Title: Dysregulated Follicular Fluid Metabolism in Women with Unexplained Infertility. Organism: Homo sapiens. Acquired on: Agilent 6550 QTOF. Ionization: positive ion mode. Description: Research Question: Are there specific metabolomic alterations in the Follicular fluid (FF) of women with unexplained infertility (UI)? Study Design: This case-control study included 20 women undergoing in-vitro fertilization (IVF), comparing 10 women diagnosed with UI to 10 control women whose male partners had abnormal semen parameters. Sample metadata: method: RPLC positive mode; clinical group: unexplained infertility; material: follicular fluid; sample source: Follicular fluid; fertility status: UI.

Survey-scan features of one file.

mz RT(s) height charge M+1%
158.015 1069 5.3e2 - -
143.957 1069 4.9e2 - -
211.084 1069 4.9e2 - -
268.099 1069 4.5e2 - -
103.953 1073 5.6e2 - -
245.098 1073 5.4e2 - -
166.083 1073 4.9e2 - -
326.958 1073 4.3e2 - -
131.160 1073 4.2e2 - -
120.081 1075 8.4e2 - -
181.119 1075 5.9e2 - -
267.074 1075 5.7e2 - -
172.166 1075 5.3e2 - -
297.088 1075 4.7e2 - -
183.911 1075 3.9e2 - -
169.119 1075 3.5e2 - -
189.017 1078 1.2e3 - -
129.551 1078 5.2e2 - -
340.351 1078 4.8e2 - -
241.953 1078 4.6e2 - -
136.929 1078 4.4e2 - -
144.061 1081 6.7e2 - -
171.979 1081 5.5e2 - -
248.030 1081 4.5e2 - -
250.054 1081 3.7e2 - -
164.921 1084 7.3e2 - -
145.998 1084 4.6e2 - -
173.127 1084 4.2e2 - -
312.321 1084 3.9e2 - -
490.765 1084 3.1e2 - -
141.036 1087 9.9e2 - -
117.020 1087 5.6e2 - -
133.061 1087 5.6e2 - -
208.953 1087 5.3e2 - -
165.016 1087 4.8e2 - -
134.068 1087 4.5e2 - -
252.104 1087 4.3e2 - -
172.953 1089 1.5e3 - -
242.919 1089 5.5e2 - -
101.032 1089 4.5e2 - -
138.987 1089 4.5e2 - -
293.206 1089 3.0e2 - -
204.004 1091 1.4e3 - -
174.072 1091 5.1e2 - -
253.005 1096 7.3e2 - -
146.074 1096 7.0e2 - -
345.019 1096 5.9e2 - -
259.112 1096 3.6e2 - -
192.012 1098 1.6e3 - -
257.263 1098 6.8e2 - -
199.088 1098 6.8e2 - -
181.010 1098 6.7e2 - -
190.969 1098 4.5e2 - -
161.092 1098 4.0e2 - -
131.048 1098 4.0e2 - -
103.052 1098 3.6e2 - -
244.866 1098 3.5e2 - -
179.024 1100 1.7e3 - -
101.021 1100 5.6e2 - -
368.712 1100 5.2e2 - -
135.011 1100 4.9e2 - -
203.076 1100 4.7e2 - -
360.864 1100 3.8e2 - -
206.098 1100 3.7e2 - -
211.129 1103 5.2e2 - -
160.002 1103 5.1e2 - -
218.044 1103 5.0e2 - -
145.098 1103 4.8e2 - -
255.103 1103 4.4e2 - -
521.505 1103 3.8e2 - -
147.980 1107 7.2e2 - -
205.035 1107 5.3e2 - -
178.104 1107 4.9e2 - -
142.960 1107 4.8e2 - -
358.870 1107 4.6e2 - -
241.008 1107 4.5e2 - -
213.071 1107 4.2e2 - -
123.042 1109 1.5e3 - -
159.062 1109 7.9e2 - -
312.936 1109 7.0e2 - -
136.928 1109 5.8e2 - -
128.573 1109 5.0e2 - -
142.084 1109 3.9e2 - -
214.072 1112 5.6e2 - -
101.026 1112 5.2e2 - -
182.076 1112 5.0e2 - -
326.097 1112 4.6e2 - -
169.012 1112 3.6e2 - -
158.018 1115 1.2e3 - -
259.080 1115 7.5e2 - -
262.926 1115 7.5e2 - -
149.035 1115 6.3e2 - -
138.021 1115 6.2e2 - -
211.081 1115 5.8e2 - -
112.005 1115 5.6e2 - -
267.073 1115 4.8e2 - -
286.930 1115 4.8e2 - -
370.877 1115 4.7e2 - -
362.858 1115 4.2e2 - -
225.181 1115 3.6e2 - -
146.059 1118 7.9e2 - -
302.824 1118 5.8e2 - -
242.869 1118 5.5e2 - -
297.237 1118 4.9e2 - -
157.972 1118 4.9e2 - -
366.367 1118 4.8e2 - -
187.022 1118 4.4e2 - -
192.060 1118 4.3e2 - -
173.127 1118 4.2e2 - -
103.036 1118 4.0e2 - -
144.994 1121 1.2e3 - -
126.054 1121 1.0e3 - -
192.928 1121 9.2e2 - -
234.073 1121 5.2e2 - -
248.980 1121 4.6e2 - -
362.696 1121 4.3e2 - -
215.022 1121 4.0e2 - -
921.998 1121 3.9e2 - -
201.070 1123 8.1e2 - -
117.990 1123 7.2e2 - -
135.964 1123 6.8e2 - -
215.017 1123 5.8e2 - -
194.856 1123 5.2e2 - -
318.930 1123 4.8e2 - -
237.064 1123 4.5e2 - -
234.034 1123 4.0e2 - -
170.991 1123 3.6e2 - -
237.061 1126 7.5e2 - -
283.259 1126 6.0e2 - -
149.940 1126 5.9e2 - -
216.023 1126 4.8e2 - -
313.213 1126 3.3e2 - -
310.939 1129 1.2e3 - -
153.061 1129 7.0e2 - -
193.045 1129 7.0e2 - -
131.990 1129 6.1e2 - -
171.979 1129 5.3e2 - -
225.145 1129 4.2e2 - -
275.976 1129 4.0e2 - -
199.044 1131 7.8e2 - -
154.002 1131 7.0e2 - -
128.556 1131 6.8e2 - -
144.062 1131 6.7e2 - -
195.003 1131 6.4e2 - -
118.993 1131 6.0e2 - -
241.008 1131 4.6e2 - -
120.028 1131 4.3e2 - -
184.985 1131 4.2e2 - -
207.095 1131 4.2e2 - -
362.859 1131 4.1e2 - -
149.997 1131 4.1e2 - -
236.065 1131 3.9e2 - -
261.128 1131 3.8e2 - -
279.069 1131 2.6e2 - -
253.009 1135 9.3e2 - -
127.055 1135 9.0e2 - -
235.071 1135 7.0e2 - -
132.899 1135 5.9e2 - -
191.102 1135 5.4e2 - -
234.074 1135 5.0e2 - -
428.835 1135 4.8e2 - -
378.889 1135 4.4e2 - -
179.140 1135 3.7e2 - -
129.053 1137 9.5e2 - -
215.086 1137 8.1e2 - -
143.079 1137 6.7e2 - -
204.885 1137 6.6e2 - -
150.054 1137 6.2e2 - -
229.062 1137 6.0e2 - -
300.827 1137 5.7e2 - -
164.045 1137 5.5e2 - -
221.021 1137 5.1e2 - -
302.955 1137 4.7e2 - -
320.969 1137 4.3e2 - -
148.001 1137 4.2e2 - -
148.092 1137 4.1e2 - -
326.957 1137 3.6e2 - -
242.067 1137 3.2e2 - -
294.961 1137 3.1e2 - -
165.050 1141 7.4e2 - -
253.212 1141 5.0e2 - -
166.048 1141 4.6e2 - -
172.166 1141 4.6e2 - -
165.016 1141 4.3e2 - -
134.058 1141 3.7e2 - -
185.025 1143 7.3e2 - -
165.062 1143 7.1e2 - -
256.044 1143 5.3e2 - -
129.551 1143 5.2e2 - -
227.196 1143 4.9e2 - -
304.903 1143 3.6e2 - -
150.088 1143 3.5e2 - -
292.943 1143 3.3e2 - -
114.062 1146 1.3e3 - -
216.060 1146 7.1e2 - -
227.012 1146 5.3e2 - -
218.048 1146 5.1e2 - -
101.032 1146 4.8e2 - -
183.062 1146 4.3e2 - -
149.129 1146 3.7e2 - -
211.128 1146 3.4e2 - -
368.383 1146 3.3e2 - -
174.053 1149 1.1e3 - -
284.932 1149 5.5e2 - -
208.952 1149 5.0e2 - -
521.505 1149 4.1e2 - -
293.206 1149 3.3e2 - -
199.087 1152 9.4e2 - -
211.058 1152 6.6e2 - -
146.088 1152 4.2e2 - -
198.040 1155 7.1e2 - -
181.015 1155 7.0e2 - -
123.114 1155 6.5e2 - -
164.039 1155 6.0e2 - -
117.068 1155 5.3e2 - -
142.560 1155 5.1e2 - -
301.962 1155 4.4e2 - -
312.770 1155 4.2e2 - -
183.911 1155 4.2e2 - -
275.006 1155 3.9e2 - -
221.149 1155 3.9e2 - -
334.018 1155 3.3e2 - -
108.542 1157 4.9e2 - -
210.074 1157 3.9e2 - -
128.959 1157 3.7e2 - -
161.052 1160 9.8e2 - -
200.999 1160 9.6e2 - -
252.898 1160 8.9e2 - -
114.053 1160 8.9e2 - -
188.064 1160 8.4e2 - -
146.068 1160 8.3e2 - -
201.070 1160 7.9e2 - -
102.053 1160 7.3e2 - -
203.042 1160 6.2e2 - -
194.007 1160 5.5e2 - -
206.098 1160 5.0e2 - -
188.088 1160 4.8e2 - -
255.228 1160 4.3e2 - -
117.992 1160 4.1e2 - -
418.657 1160 3.7e2 - -
143.956 1160 3.0e2 - -
127.071 1163 1.1e3 - -
113.022 1163 9.6e2 - -
131.160 1163 3.7e2 - -
331.020 1163 3.4e2 - -
385.340 1163 3.4e2 - -
255.102 1165 5.4e2 - -
111.009 1165 5.2e2 - -
131.986 1165 4.9e2 - -
185.028 1168 7.2e2 - -
129.970 1168 5.5e2 - -
225.108 1168 4.3e2 - -
207.134 1168 4.2e2 - -
377.893 1168 3.9e2 - -
125.067 1171 9.3e2 - -
258.964 1171 8.0e2 - -
144.979 1171 7.9e2 - -
219.112 1171 6.0e2 - -
257.263 1171 5.2e2 - -
213.075 1171 4.6e2 - -
242.869 1171 4.0e2 - -
244.865 1171 3.5e2 - -
172.166 1171 3.3e2 - -
252.797 1171 3.2e2 - -
370.878 1171 3.1e2 - -
142.084 1171 3.0e2 - -
173.010 1174 1.0e3 - -
314.135 1174 5.9e2 - -
176.070 1174 5.6e2 - -
252.105 1174 4.4e2 - -
242.066 1174 4.2e2 - -
132.042 1174 4.1e2 - -
478.612 1174 3.3e2 - -
144.995 1176 1.2e3 - -
186.989 1176 7.0e2 - -
236.145 1176 6.1e2 - -
129.070 1176 5.1e2 - -
281.089 1176 4.9e2 - -
164.035 1176 4.6e2 - -
300.826 1176 4.1e2 - -
122.047 1179 1.5e3 - -
128.574 1179 5.2e2 - -
156.099 1179 4.7e2 - -
370.710 1179 4.1e2 - -
146.976 1179 3.7e2 - -
189.065 1182 4.9e2 - -
219.019 1182 4.3e2 - -
250.055 1182 4.3e2 - -
230.097 1182 3.9e2 - -
133.060 1185 5.2e2 - -
136.929 1185 5.0e2 - -
190.045 1185 4.8e2 - -
161.010 1185 4.6e2 - -
296.254 1185 4.5e2 - -
142.560 1185 4.5e2 - -
332.225 1185 3.9e2 - -
101.992 1185 3.8e2 - -
622.020 1185 3.4e2 - -
143.957 1185 3.2e2 - -
159.017 1185 2.7e2 - -
200.089 1187 6.5e2 - -
231.081 1187 5.4e2 - -
345.019 1187 4.5e2 - -
255.103 1190 6.8e2 - -
182.076 1190 6.4e2 - -
134.057 1190 5.5e2 - -
129.099 1190 4.3e2 - -
297.237 1190 4.2e2 - -
366.368 1190 3.0e2 - -
146.088 1193 4.8e2 - -
360.864 1193 4.0e2 - -
293.204 1193 3.1e2 - -
143.038 1197 1.0e3 - -
135.967 1197 4.9e2 - -
156.576 1197 4.7e2 - -
238.990 1197 3.7e2 - -
292.944 1197 3.7e2 - -
278.967 1197 3.6e2 - -
171.057 1199 6.0e2 - -
227.072 1199 5.9e2 - -
157.969 1199 4.2e2 - -
219.018 1199 3.4e2 - -
239.029 1200 8.4e2 - -
203.048 1200 6.9e2 - -
267.075 1200 5.1e2 - -
362.695 1200 4.8e2 - -
205.040 1200 4.7e2 - -
312.321 1200 4.4e2 - -
140.988 1200 3.8e2 - -
313.211 1200 3.4e2 - -
157.050 1203 1.1e3 - -
148.093 1203 5.0e2 - -
105.032 1203 4.7e2 - -
160.001 1203 4.6e2 - -
131.049 1203 4.4e2 - -
301.961 1203 4.2e2 - -
161.092 1203 3.9e2 - -
154.130 1203 3.8e2 - -
173.127 1203 3.5e2 - -
108.542 1203 3.4e2 - -
201.070 1206 9.5e2 - -
189.017 1206 8.7e2 - -
178.105 1206 4.8e2 - -
166.084 1206 4.7e2 - -
142.980 1206 4.3e2 - -
234.035 1206 4.1e2 - -
102.011 1206 4.0e2 - -
145.997 1206 3.9e2 - -
149.129 1206 3.5e2 - -
476.614 1206 3.4e2 - -
273.092 1206 2.8e2 - -
179.023 1209 1.3e3 - -
200.998 1209 7.0e2 - -
206.099 1209 5.4e2 - -
213.072 1209 5.4e2 - -
117.991 1209 4.5e2 - -
120.107 1209 3.7e2 - -
235.090 1209 3.5e2 - -
135.011 1210 6.9e2 - -
188.087 1210 4.5e2 - -
236.068 1210 4.0e2 - -
225.108 1210 3.9e2 - -
205.080 1210 3.9e2 - -
120.050 1211 9.4e2 - -
144.063 1211 5.3e2 - -
275.976 1211 4.8e2 - -
312.769 1211 3.7e2 - -
136.928 1211 3.4e2 - -
125.067 1213 1.0e3 - -
136.038 1213 7.9e2 - -
199.088 1213 7.3e2 - -
156.575 1213 5.2e2 - -
134.068 1213 4.9e2 - -
484.630 1213 4.0e2 - -
204.059 1213 4.0e2 - -
183.064 1213 3.9e2 - -
259.111 1213 2.8e2 - -
172.166 1216 3.9e2 - -
211.057 1219 7.3e2 - -
214.073 1219 6.5e2 - -
237.063 1219 4.9e2 - -
190.067 1219 4.1e2 - -
186.019 1219 3.9e2 - -
269.059 1219 3.8e2 - -
129.099 1219 3.7e2 - -
221.149 1219 3.1e2 - -
146.058 1220 1.1e3 - -
194.008 1220 6.2e2 - -
251.086 1220 5.3e2 - -
142.083 1220 4.0e2 - -
297.994 1220 2.6e2 - -
147.052 1221 1.4e3 - -
187.000 1221 8.1e2 - -
231.024 1221 4.1e2 - -
369.082 1221 3.7e2 - -
211.085 1223 6.2e2 - -
157.971 1223 5.6e2 - -
207.096 1223 5.3e2 - -
235.129 1223 3.3e2 - -
392.947 1228 4.9e2 - -
